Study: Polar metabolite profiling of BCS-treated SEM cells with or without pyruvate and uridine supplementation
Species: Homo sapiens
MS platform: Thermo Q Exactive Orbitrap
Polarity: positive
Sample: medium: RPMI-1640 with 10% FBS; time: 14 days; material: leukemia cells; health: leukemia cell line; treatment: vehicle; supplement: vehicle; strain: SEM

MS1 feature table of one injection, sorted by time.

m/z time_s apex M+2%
173.055 537 2.7e5 -
400.014 537 2.3e5 -
230.078 537 2.1e5 -
305.057 537 2.1e5 -
273.018 537 2.0e5 -
84.042 537 1.9e5 -
319.061 537 1.8e5 -
508.053 537 1.7e5 -
758.073 537 1.5e5 -
377.987 537 1.2e5 -
409.074 537 1.2e5 -
115.123 537 9.4e4 -
883.088 537 9.3e4 -
141.138 537 8.8e4 -
430.226 537 7.0e4 -
237.196 537 6.4e4 -
144.982 539 5.7e5 -
416.057 539 5.3e5 -
156.029 539 5.3e5 -
190.034 539 4.8e5 -
146.044 539 4.7e5 -
501.065 539 4.0e5 -
398.031 539 3.8e5 -
208.045 539 3.8e5 -
351.054 539 3.5e5 -
523.046 539 3.5e5 -
773.067 539 3.4e5 -
398.015 539 3.1e5 -
389.009 539 2.9e5 -
414.058 539 2.9e5 -
214.995 539 2.7e5 -
399.030 539 2.4e5 -
387.034 539 2.4e5 -
101.016 539 1.7e5 -
415.061 539 1.6e5 -
266.086 539 1.5e5 -
215.066 539 1.5e5 -
377.050 539 1.4e5 -
196.073 539 1.2e5 -
207.047 539 1.1e5 -
419.108 539 1.1e5 -
245.065 539 8.6e4 -
118.049 539 7.8e4 -
411.090 539 7.1e4 -
91.054 539 4.6e4 -
231.097 540 3.7e5 -
333.568 540 3.4e5 -
203.066 540 3.0e5 -
293.097 540 2.6e5 -
626.074 540 2.6e5 -
162.076 540 2.5e5 -
144.040 540 2.3e5 -
146.980 540 2.2e5 -
263.075 540 2.2e5 -
339.343 540 2.0e5 -
253.032 540 2.0e5 -
324.090 540 2.0e5 -
376.065 540 1.9e5 -
168.011 540 1.9e5 -
376.050 540 1.8e5 -
366.064 540 1.7e5 -
195.052 540 1.6e5 -
296.096 540 1.5e5 -
144.029 540 1.4e5 -
323.010 540 1.4e5 -
284.096 540 1.3e5 -
294.081 540 1.3e5 -
143.048 540 1.2e5 -
488.233 540 1.1e5 -
384.075 540 1.0e5 -
568.054 540 1.0e5 -
445.975 540 6.8e4 -
751.085 540 6.8e4 -
348.992 542 4.4e5 -
418.959 542 4.0e5 -
167.048 542 3.3e5 -
611.080 542 2.9e5 -
108.011 542 2.4e5 -
128.034 542 2.3e5 -
350.070 542 2.1e5 -
405.206 542 2.0e5 -
736.094 542 2.0e5 -
127.021 542 1.7e5 -
861.105 542 1.3e5 -
504.552 542 1.2e5 -
415.006 542 1.2e5 -
324.021 542 9.3e4 -
287.047 542 9.3e4 -
222.097 542 8.9e4 -
562.097 542 8.8e4 -
306.080 542 6.7e4 -
485.073 543 2.3e5 -
310.038 543 2.2e5 -
115.039 543 2.0e5 -
500.054 543 2.0e5 -
476.068 543 1.7e5 -
240.047 543 1.6e5 -
258.519 543 1.4e5 -
178.071 543 1.4e5 -
322.075 543 1.3e5 -
502.065 543 1.3e5 -
449.035 543 1.3e5 -
293.039 543 1.1e5 -
370.095 543 9.4e4 -
333.045 543 6.5e4 -
362.019 545 1.4e5 -
218.995 545 1.4e5 -
437.090 545 1.1e5 -
144.065 545 7.7e4 -
92.016 546 3.9e5 -
395.024 546 3.5e5 -
97.028 546 2.8e5 -
374.128 546 1.5e5 -
171.054 546 1.5e5 -
233.112 546 1.1e5 -
350.527 546 9.3e4 -
502.029 546 9.2e4 -
439.031 546 8.9e4 -
218.065 548 2.2e5 -
248.034 548 2.0e5 -
593.038 548 1.5e5 -
120.055 548 1.5e5 -
552.099 548 1.0e5 -
131.033 548 9.9e4 -
177.052 548 8.9e4 -
304.247 548 8.9e4 -
435.017 549 5.4e5 -
130.042 549 4.8e5 -
146.092 549 4.3e5 -
206.065 549 4.2e5 -
147.067 549 3.7e5 -
278.086 549 3.1e5 -
375.051 549 3.1e5 -
272.042 549 2.5e5 -
395.079 549 2.4e5 -
130.040 549 2.4e5 -
80.049 549 1.7e5 -
150.026 549 1.6e5 -
229.117 549 1.5e5 -
588.083 549 1.3e5 -
96.044 549 5.9e4 -
393.080 551 4.5e5 -
391.045 551 3.3e5 -
386.090 551 3.3e5 -
413.036 551 3.0e5 -
409.087 551 2.6e5 -
182.057 551 2.5e5 -
147.125 551 2.5e5 -
412.087 551 2.3e5 -
552.074 551 2.2e5 -
364.554 551 2.1e5 -
566.056 551 2.0e5 -
570.071 551 1.8e5 -
270.053 551 1.7e5 -
738.128 551 1.6e5 -
377.026 551 1.5e5 -
418.063 551 8.7e4 -
372.042 552 4.2e5 -
175.005 552 1.7e5 -
284.529 552 1.6e5 -
75.031 552 1.5e5 -
154.049 552 1.1e5 -
313.010 552 1.0e5 -
417.007 552 7.9e4 -
85.052 554 2.8e5 -
368.047 554 2.7e5 -
112.039 554 2.3e5 -
232.081 554 2.2e5 -
744.087 554 1.9e5 -
507.124 554 1.6e5 -
424.569 554 1.5e5 -
155.106 554 1.5e5 -
82.065 554 8.8e4 -
293.195 554 8.0e4 -
567.048 555 4.3e5 -
158.153 555 4.1e5 -
364.054 555 2.7e5 -
220.081 555 2.2e5 -
178.122 555 2.1e5 -
431.560 555 2.1e5 -
258.071 555 2.0e5 -
276.039 555 1.9e5 -
542.067 555 1.9e5 -
847.126 555 1.7e5 -
200.037 555 1.4e5 -
276.070 555 1.3e5 -
73.788 555 1.1e5 -
102.127 557 4.5e5 -
73.789 557 3.9e5 -
199.169 557 1.7e5 -
409.074 557 1.3e5 -
259.091 557 1.3e5 -
393.288 557 1.1e5 -
216.062 558 3.3e5 -
157.060 558 2.7e5 -
200.068 558 2.3e5 -
190.118 558 2.2e5 -
523.570 558 1.5e5 -
173.091 558 1.4e5 -
321.091 558 9.7e4 -
410.071 560 4.9e5 -
90.091 560 3.7e5 -
235.633 560 2.0e5 -
418.959 560 2.0e5 -
377.036 560 1.7e5 -
172.152 560 1.4e5 -
686.089 560 1.3e5 -
536.164 560 1.2e5 -
483.107 560 1.2e5 -
551.072 561 5.7e5 -
492.112 561 5.4e5 -
263.086 561 4.5e5 -
416.065 561 3.6e5 -
301.113 561 3.6e5 -
376.038 561 2.7e5 -
70.028 561 2.7e5 -
98.023 561 1.6e5 -
553.071 561 1.5e5 -
270.053 561 1.2e5 -
389.176 561 9.3e4 -
391.016 562 3.1e5 -
317.076 562 2.4e5 -
559.053 562 1.7e5 -
347.070 562 9.5e4 -
73.028 562 9.3e4 -
163.071 562 8.2e4 -
117.091 562 7.9e4 -
83.270 562 7.3e4 -
176.055 562 6.8e4 -
252.997 562 5.3e4 -
281.060 564 3.0e5 -
742.087 564 2.9e5 -
333.105 564 2.4e5 -
184.073 564 2.3e5 -
323.143 564 1.9e5 -
244.165 564 1.7e5 -
292.971 564 1.4e5 -
193.143 564 1.3e5 -
415.026 564 1.3e5 -
101.016 564 1.2e5 -
316.057 564 1.2e5 -
250.999 564 1.1e5 -
274.102 564 1.1e5 -
457.155 564 1.1e5 -
249.184 564 1.0e5 -
122.071 564 1.0e5 -
550.065 564 9.8e4 -
434.331 564 9.1e4 -
219.995 564 8.1e4 -
304.246 564 7.6e4 -
222.096 564 7.4e4 -
145.049 564 7.0e4 -
414.042 564 6.9e4 -
142.086 564 6.8e4 -
151.111 564 6.5e4 -
258.144 564 6.4e4 -
181.122 564 6.3e4 -
693.128 565 3.9e5 -
473.117 565 3.5e5 -
461.014 565 3.2e5 -
234.076 565 2.6e5 -
365.103 565 2.5e5 -
233.026 565 2.4e5 -
294.081 565 2.0e5 -
301.051 565 1.9e5 -
417.042 565 1.9e5 -
172.060 565 1.9e5 -
263.073 565 1.9e5 -
250.091 565 1.7e5 -
134.044 565 1.4e5 -
421.333 565 1.4e5 -
255.058 565 1.3e5 -
257.076 565 1.3e5 -
143.056 565 1.1e5 -
178.070 565 1.0e5 -
213.159 565 9.8e4 -
329.046 565 9.3e4 -
268.101 565 9.0e4 -
207.047 565 8.7e4 -
415.061 565 8.6e4 -
126.055 565 8.1e4 -
240.107 565 7.9e4 -
415.006 565 7.4e4 -
138.055 565 7.0e4 -
460.018 565 6.6e4 -
295.210 565 5.6e4 -
314.145 565 5.3e4 -
88.112 567 5.1e5 -
212.052 567 4.7e5 -
466.097 567 3.5e5 -
364.102 567 2.1e5 -
427.097 567 1.8e5 -
96.044 567 1.7e5 -
160.060 567 9.5e4 -
186.196 567 6.8e4 -
432.053 567 6.8e4 -
666.127 568 2.4e5 -
101.059 568 1.9e5 -
361.170 568 1.2e5 -
507.111 568 1.1e5 -
298.038 568 9.4e4 -
221.003 568 8.5e4 -
128.070 568 7.5e4 -
166.086 568 3.8e4 -
508.108 570 4.0e5 -
120.044 570 1.6e5 -
100.075 570 1.1e5 -
218.110 570 8.5e4 -
392.061 570 7.0e4 -
442.974 570 6.4e4 -
457.301 570 5.6e4 -
227.113 571 3.7e5 -
267.097 571 3.4e5 -
175.071 571 1.2e5 -
532.438 571 6.4e4 -
148.106 573 1.7e5 -
139.111 573 6.5e4 -
185.117 573 5.6e4 -
309.226 574 1.7e5 -
177.159 574 1.0e5 -
239.127 574 8.4e4 -
170.117 574 7.7e4 -
680.471 574 6.7e4 -
192.024 576 2.8e5 -
479.129 576 2.0e5 -
377.048 576 1.2e5 -
354.058 576 1.2e5 -
135.060 576 1.1e5 -
272.171 576 1.1e5 -
339.062 576 1.1e5 -
129.138 576 1.0e5 -
721.499 576 1.0e5 -
374.043 576 9.2e4 -
145.097 576 9.0e4 -
544.173 576 8.8e4 -
141.090 576 7.8e4 -
98.096 576 6.4e4 -
213.093 576 6.3e4 -
177.090 576 5.6e4 -
214.180 576 5.5e4 -
173.164 576 5.0e4 -
317.081 577 5.7e5 -
371.039 577 4.9e5 -
214.090 577 3.5e5 -
131.047 577 3.0e5 -
85.028 577 2.6e5 -
146.165 577 2.5e5 -
358.070 577 2.3e5 -
226.037 577 2.1e5 -
89.054 577 2.0e5 -
153.070 577 1.9e5 -
198.052 577 1.8e5 -
107.065 577 1.7e5 -
254.018 577 1.4e5 -
260.075 577 1.3e5 -
255.008 577 1.3e5 -
85.052 577 1.2e5 -
460.201 577 9.6e4 -
245.112 577 9.0e4 -
332.077 577 8.8e4 -
87.091 577 8.3e4 -
152.031 577 7.9e4 -
452.319 577 7.7e4 -
290.268 577 7.3e4 -
190.049 577 7.3e4 -
103.062 577 6.5e4 -
91.054 577 6.2e4 -
537.040 579 3.4e5 -
295.112 579 2.3e5 -
280.135 579 2.0e5 -
242.076 579 1.8e5 -
227.102 579 1.4e5 -
333.058 579 1.4e5 -
75.031 579 1.1e5 -
118.122 579 1.1e5 -
319.078 579 1.0e5 -
187.180 579 1.0e5 -
116.107 579 9.1e4 -
222.112 579 8.9e4 -
431.381 579 7.9e4 -
158.117 579 7.3e4 -
87.104 579 6.6e4 -
144.047 579 6.5e4 -
127.061 579 4.0e4 -
113.107 580 4.2e5 -
433.328 580 2.3e5 -
249.107 580 2.0e5 -
194.084 580 1.8e5 -
89.107 580 1.4e5 -
538.133 582 4.1e5 -
298.095 582 1.8e5 -
205.190 582 1.6e5 -
71.072 582 9.6e4 -
157.169 582 9.5e4 -
139.050 582 9.0e4 -
75.055 582 8.7e4 -
222.028 583 5.3e5 -
184.057 583 3.9e5 -
516.150 583 2.4e5 -
361.088 583 2.0e5 -
